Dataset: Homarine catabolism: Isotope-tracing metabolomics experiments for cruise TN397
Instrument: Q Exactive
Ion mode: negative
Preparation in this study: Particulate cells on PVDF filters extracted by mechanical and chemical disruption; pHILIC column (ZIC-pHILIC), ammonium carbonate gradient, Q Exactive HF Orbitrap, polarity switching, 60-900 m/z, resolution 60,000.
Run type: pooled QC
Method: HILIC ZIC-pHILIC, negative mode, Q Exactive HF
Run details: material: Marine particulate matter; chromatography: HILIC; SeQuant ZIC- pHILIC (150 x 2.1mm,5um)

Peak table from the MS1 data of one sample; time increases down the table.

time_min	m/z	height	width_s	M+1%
16.63	135.0384	5.2e4	26	-
16.63	185.0463	4.9e4	32	-
16.64	125.0711	6.4e4	16	-
16.64	232.0840	4.9e4	12	-
16.66	135.0191	6.9e4	27	-
16.66	155.0454	6.3e4	38	-
16.67	123.0302	6.1e4	45	-
16.67	188.0937	5.7e4	19	-
16.67	153.0661	4.4e4	17	-
16.70	176.0572	5.7e4	45	-
16.70	141.0660	5.4e4	36	-
16.70	91.0306	4.6e4	6	-
16.72	121.0591	6.4e4	12	-
16.72	99.0553	5.4e4	15	-
16.72	255.1003	5.3e4	27	-
16.75	61.0174	3.2e5	7	-
16.75	94.0287	1.7e5	82	-
16.77	108.0192	3.9e5	48	-
16.77	125.0347	2.9e5	124	-
16.77	137.0347	2.0e5	85	-
16.77	134.0714	1.8e5	42	-
16.77	137.0460	1.1e5	12	-
16.77	124.0587	6.3e4	17	-
16.77	132.0387	5.7e4	39	-
16.77	177.0411	5.4e4	7	-
16.77	168.0408	4.8e4	14	-
16.77	103.0291	4.5e4	8	-
16.78	98.0348	1.5e5	29	-
16.78	154.0614	7.5e4	38	-
16.78	243.1000	5.7e4	63	-
16.78	109.0033	5.7e4	10	-
16.78	114.0550	5.6e4	26	-
16.78	182.0565	5.4e4	7	-
16.78	203.0571	5.2e4	18	-
16.80	68.0242	6.7e4	34	-
16.80	92.0260	5.7e4	5	-
16.80	118.0036	5.2e4	31	-
16.81	119.0433	5.0e4	13	-
16.81	153.0298	4.7e4	30	-
16.83	194.9055	1.2e5	53	-
16.84	66.0166	6.3e4	17	-
16.86	94.9631	4.9e4	17	-
16.87	61.0010	3.9e5	7	-
16.87	214.0812	1.1e5	35	-
16.89	93.0193	5.1e4	8	-
16.90	76.9688	1.1e5	37	-
16.90	61.0050	6.1e4	6	-
16.94	213.0736	1.0e5	9	-
16.94	112.0030	5.0e4	5	-
16.95	134.8937	4.4e5	4	-
16.95	98.9548	1.9e5	4	-
16.95	92.9588	8.9e4	19	-
16.95	165.0407	7.1e4	7	-
16.98	114.9330	7.1e4	64	-
16.98	121.0591	4.6e4	6	-
17.00	61.0016	3.2e5	7	-
17.00	61.0361	1.1e5	8	-
17.00	122.0714	7.0e4	71	-
17.00	176.0572	6.0e4	5	-
17.00	172.0510	5.5e4	42	-
17.03	61.0175	4.6e5	18	-
17.03	82.9598	5.2e4	44	-
17.03	99.9247	5.1e4	47	-
17.03	211.9122	4.8e4	8	-
17.03	205.1595	4.3e4	16	-
17.04	227.0577	4.8e4	15	-
17.06	155.0356	7.9e4	13	-
17.07	98.9548	4.6e5	4	-
17.07	136.9392	4.2e5	4	-
17.07	136.8908	3.2e5	4	-
17.07	78.9177	1.9e5	6	-
17.07	80.9157	1.8e5	50	-
17.07	173.0826	1.7e5	110	-
17.07	158.0465	1.3e5	7	-
17.07	178.0616	1.2e5	23	-
17.07	200.0938	1.1e5	14	-
17.07	135.8938	1.0e5	7	-
17.07	158.0717	1.0e5	7	-
17.07	169.0512	9.3e4	14	-
17.07	158.0352	7.0e4	19	-
17.07	230.1048	6.6e4	26	-
17.07	123.0302	5.6e4	12	-
17.07	93.0196	5.0e4	6	-
17.07	170.0466	4.7e4	11	-
17.07	172.0702	4.5e4	22	-
17.07	141.0660	4.4e4	27	-
17.07	215.0684	4.3e4	7	-
17.09	117.9277	1.3e5	46	-
17.09	61.0360	9.8e4	40	-
17.09	213.0736	9.3e4	6	-
17.10	160.0622	1.6e5	6	-
17.10	201.0779	1.3e5	6	-
17.10	156.0559	1.3e5	13	-
17.10	184.0623	1.2e5	10	-
17.10	61.9982	1.2e5	58	-
17.10	161.0826	1.1e5	17	-
17.10	188.0574	1.1e5	9	-
17.10	162.0779	9.3e4	9	-
17.10	119.0353	7.9e4	18	-
17.10	200.0574	7.5e4	10	-
